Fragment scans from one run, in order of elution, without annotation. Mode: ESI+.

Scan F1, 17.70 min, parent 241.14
  223.0675/100
  213.1137/9
  205.0259/76
  199.0611/7
  195.0523/11
  181.0342/34
  177.0741/6
  163.1286/11
  134.9837/39
  122.9296/6
  121.0063/31

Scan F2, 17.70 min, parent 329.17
  312.2955/5
  311.1473/100
  310.1754/4
  301.2395/12
  299.2011/5
  297.1552/5
  293.0093/14
  285.3250/14
  283.0766/15
  271.0825/5
  269.0285/11
  265.1163/6
  257.1949/4
  237.3008/6
  191.2016/4

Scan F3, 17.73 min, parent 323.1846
  306.1809/12
  305.0865/100
  294.9731/11
  291.0986/7
  287.0381/13
  281.0168/4
  279.0208/7
  277.0361/23
  263.0964/14
  259.2588/7

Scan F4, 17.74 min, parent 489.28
  472.3144/8
  471.0566/100
  470.1834/6
  457.3044/4
  453.0980/24
  445.1870/7
  443.1567/18
  429.3171/5
  425.3507/6
  409.2263/5

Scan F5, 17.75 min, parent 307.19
  289.0732/100
  271.1662/11
  261.1394/11
  249.1661/5
  247.3091/6
  245.1053/5
  243.2237/4

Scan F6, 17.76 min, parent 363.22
  346.1186/7
  345.1116/100
  335.0792/5
  331.1264/4
  327.2449/15
  317.1872/13
  303.2194/4
  301.1755/5
  299.1175/10

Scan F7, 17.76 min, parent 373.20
  356.0351/5
  355.0857/100
  354.1474/9
  337.2039/15
  329.2339/4
  328.1444/6
  327.1711/17
  313.1206/6
  309.1699/13

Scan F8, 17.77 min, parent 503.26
  485.9548/12
  485.1122/100
  471.2068/8
  467.1422/24
  459.3311/6
  457.2779/19
  456.7091/5
  449.2840/7
  443.1002/5
  441.1920/4
  439.1706/7
  431.2861/5
  425.1420/6
  396.1879/5

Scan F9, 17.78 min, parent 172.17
  153.8583/7
  130.0470/100
  116.0377/35

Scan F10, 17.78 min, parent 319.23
  302.2410/5
  301.1040/100
  291.0789/8
  283.1766/18
  275.1653/6
  273.2508/17
  259.0888/5
  255.0774/4
  243.2433/4
  237.0309/4

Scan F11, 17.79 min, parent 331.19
  313.1041/100
  303.3359/5
  295.1309/12
  289.1554/5
  287.0838/5
  285.0178/18
  271.2066/5
  269.1761/4
  267.0204/7
  245.2020/5

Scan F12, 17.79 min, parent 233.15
  216.1412/13
  215.0293/100
  205.1029/24
  201.9427/8
  197.1377/5
  190.9646/22
  190.0360/5
  189.1726/9
  187.0364/18
  176.9326/10
  175.1919/5
  173.1153/17
  171.1254/17
  159.1361/26
  149.1403/9
  145.1156/13
  137.0391/5
  120.9901/8
  109.0257/5

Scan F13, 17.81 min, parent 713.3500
  696.3925/62
  695.5599/75
  694.8871/100
  693.4767/7
  680.7965/23
  678.1458/44
  677.2297/94
  669.1167/15
  662.5383/11
  656.9918/26
  655.3502/16
  653.2940/37
  651.1688/8
  649.3986/62
  647.1221/7
  634.3837/30
  633.0588/22
  628.7086/8
  625.2496/20
  621.0733/23
  603.4572/5
  601.2012/8
  585.3183/25
  550.9576/7
  546.4998/15
  543.5513/6
  534.7803/8
  531.5353/21
  497.1106/6
  476.5381/4
  425.4133/20
  317.2025/11
  289.0665/24
  282.0603/16

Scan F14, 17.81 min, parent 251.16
  233.0857/100
  223.0530/7
  218.9141/4
  215.0893/7
  209.0603/6
  205.1482/26
  193.2029/6
  191.0487/10
  163.1177/5

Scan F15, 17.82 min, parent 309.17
  291.9645/7
  291.0281/100
  290.2593/7
  280.9779/8
  273.1714/16
  267.0206/8
  263.1969/16
  249.1753/6
  245.1374/8
  235.2066/5
  227.2350/4

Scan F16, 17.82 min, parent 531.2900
  514.1910/23
  513.1533/100
  512.3578/6
  495.1696/18
  487.3592/6
  486.2558/4
  485.2189/11
  468.1836/4
  467.1267/10
  404.2610/6
  403.1372/10
  367.2904/4

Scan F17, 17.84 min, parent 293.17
  275.0409/100
  265.1725/5
  257.1493/10
  247.1608/19
  237.1946/5
  233.0650/5
  230.9371/4
  219.0802/16

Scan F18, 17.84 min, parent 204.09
  204.0874/14
  185.9708/100
  176.0215/9
  167.9506/43
  162.0914/6
  137.9780/12
  126.0281/74

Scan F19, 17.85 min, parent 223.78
  207.0620/17
  206.0168/70
  205.0102/100
  196.1406/6
  195.1329/16
  190.8526/5
  187.0889/13
  182.9674/12
  182.0871/8
  181.1167/31
  180.1775/6
  179.0381/11
  178.0163/14
  177.0810/36
  165.0821/19
  164.0675/10
  163.0607/39
  158.9945/4
  149.0345/8
  139.0975/4
  137.0874/4
  120.9612/5

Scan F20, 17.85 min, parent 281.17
  264.2032/6
  263.0359/100
  253.0821/5
  249.1031/5
  245.0352/8
  237.1584/6
  235.0922/21
  222.0824/4
  221.0768/15
  165.0236/4

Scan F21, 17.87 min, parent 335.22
  317.1498/100
  307.1114/6
  299.1099/22
  289.1429/13
  281.2194/5
  275.1475/7
  271.1070/6

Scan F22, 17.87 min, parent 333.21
  315.0610/100
  305.1873/7
  297.1316/24
  289.1647/5
  287.1194/18
  273.0983/6
  269.2267/7
  217.0070/4

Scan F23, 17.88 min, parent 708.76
  692.1913/14
  691.2504/73
  690.1993/100
  677.2772/10
  676.4586/13
  673.1168/88
  672.1024/18
  665.1097/20
  662.2268/20
  655.2114/9
  654.5958/33
  651.6430/22
  648.1127/18
  647.0709/13
  646.0161/17
  645.2828/15
  644.6440/13
  628.4359/9
  627.0335/15
  626.1183/9
  620.3044/8
  615.4989/8
  582.3933/8
  581.1760/10
  578.2313/21
  562.1588/39
  496.7965/12
  491.3591/28
  489.1800/14
  482.4659/18
  481.4675/9
  470.3786/12
  434.1958/15
  381.2657/11
  357.3678/8
  276.9994/8

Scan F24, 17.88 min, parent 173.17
  154.9216/10
  145.1673/5
  131.8636/40
  131.0354/100
  130.0856/30
  116.9894/30
  115.9457/20
  60.0314/5

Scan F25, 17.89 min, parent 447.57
  430.1440/20
  429.0741/100
  412.1907/5
  411.2034/16
  409.2448/5
  402.0446/8
  401.1270/9
  387.2130/5
  385.1451/5
  383.2814/5
  302.1443/6
  293.0297/14

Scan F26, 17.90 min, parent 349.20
  331.0994/100
  321.1490/4
  313.0999/15
  305.0853/8
  304.3381/5
  303.0953/21
  289.2290/6
  284.9986/4

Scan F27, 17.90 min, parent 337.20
  320.1432/6
  319.0874/100
  308.9209/6
  305.1647/4
  301.0729/22
  291.1369/11
  277.0656/8
  273.1528/9

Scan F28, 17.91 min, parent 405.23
  387.0630/100
  373.1229/7
  369.1566/23
  360.9721/8
  360.0124/5
  359.1120/20
  344.9555/5
  341.2045/9
  331.3439/5
  285.1712/5

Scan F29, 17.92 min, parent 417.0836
  403.0139/22
  402.0378/100
  401.0031/4
  399.0587/36
  398.1079/13
  386.9519/9
  381.1628/7
  374.0400/5
  371.1433/7

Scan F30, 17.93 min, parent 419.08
  404.9639/23
  404.0309/100
  402.9581/9
  401.1517/37
  400.1362/12
  389.0503/8
  383.1999/8
  373.1838/12
  355.2132/6

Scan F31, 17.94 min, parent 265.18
  247.9856/6
  247.0654/100
  237.0330/7
  229.1237/13
  221.0173/4
  219.1986/18
  209.0401/5
  205.0390/25
  176.9069/6

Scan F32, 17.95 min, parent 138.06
  121.0372/11
  120.0560/25
  109.9895/30
  96.0432/100
  81.9432/12
  70.0613/4
  67.9474/6

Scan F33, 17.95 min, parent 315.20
  315.2034/9
  297.1001/100
  287.2413/8
  279.0909/12
  272.9839/6
  271.1385/7
  269.0955/14
  255.1599/9
  251.1552/6
  241.1344/9
  233.1134/4
  227.1228/5
  213.0557/6
  202.9957/5

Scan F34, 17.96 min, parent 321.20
  304.0466/7
  303.0920/100
  293.1232/11
  285.0742/20
  279.0049/4
  275.0060/17
  261.0154/7
  259.3190/4
  247.2954/5
  243.1525/5

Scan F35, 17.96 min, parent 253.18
  235.9506/5
  235.0625/100
  225.1190/10
  220.9790/5
  216.9627/9
  211.2577/5
  209.0169/7
  207.0954/10
  197.0772/6
  193.1771/5

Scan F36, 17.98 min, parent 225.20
  208.1555/5
  207.0684/50
  196.9785/11
  193.0418/4
  189.1558/5
  178.9845/7
  164.9797/11
  99.9502/100
  83.0564/5

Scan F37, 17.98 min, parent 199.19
  184.0094/12
  182.0849/13
  180.9438/100
  171.0878/18
  166.9522/8
  163.1283/53
  158.0097/6
  153.0636/13
  143.0053/15
  139.0880/10
  126.0965/5
  121.9999/5
  112.1106/6
  110.9507/16
  101.0204/5
  98.0259/4
  96.9746/9
  95.1261/8
  84.0072/14
  83.0272/5
  80.9897/6

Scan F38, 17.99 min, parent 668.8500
  651.1550/100
  650.1549/54
  649.1075/17
  641.5528/5
  639.1578/5
  638.4880/4
  633.1769/43
  631.9537/11
  625.0743/8
  624.2401/10
  623.2872/16
  622.3420/9
  617.8417/5
  614.3508/6
  609.1418/4
  607.4985/7
  606.4853/5
  604.7274/6
  595.2865/5
  587.1817/5
  584.5372/4
  540.1196/7
  527.4285/4
  525.2596/7
  523.2358/5
  516.9924/9
  512.3167/8
  500.9486/4
  499.1000/5
  497.1725/9
  474.2166/5
  449.3365/6
  442.1335/6
  375.3383/5

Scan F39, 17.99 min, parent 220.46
  205.7859/8
  204.2244/24
  203.0508/88
  202.0107/100
  193.1217/25
  192.0243/21
  191.0638/8
  179.0614/26
  178.0030/39
  176.9767/13
  176.1258/14
  175.0996/24
  174.1010/10
  164.8779/6
  164.0170/7
  163.1185/11
  162.0119/6
  161.1133/15
  159.8643/6
  150.0770/4
  135.9872/9
  120.9707/5
  94.9975/4

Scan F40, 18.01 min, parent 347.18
  330.0112/7
  329.1240/100
  328.2447/9
  315.1548/9
  311.2886/11
  301.1096/17
  287.1327/11
  283.0321/8
  269.1339/7
  220.1807/4

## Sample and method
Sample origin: Ircinia campana
Mass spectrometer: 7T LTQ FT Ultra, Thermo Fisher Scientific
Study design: Dissolved organic matter in reef seawater was profiled to test how sponge metabolism changes its composition. Seawater entering (inhalant) and exiting (exhalent) two Caribbean sponge species was compared with off reef seawater.
Method: reverse phase LC, positive ESI, FT-ICR
Material: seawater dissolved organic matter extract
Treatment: inhalant reef water
Setting: near-shore hard bottom reef
Dataset: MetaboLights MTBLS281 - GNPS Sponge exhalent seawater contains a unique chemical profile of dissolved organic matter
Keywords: Coral reef sea water
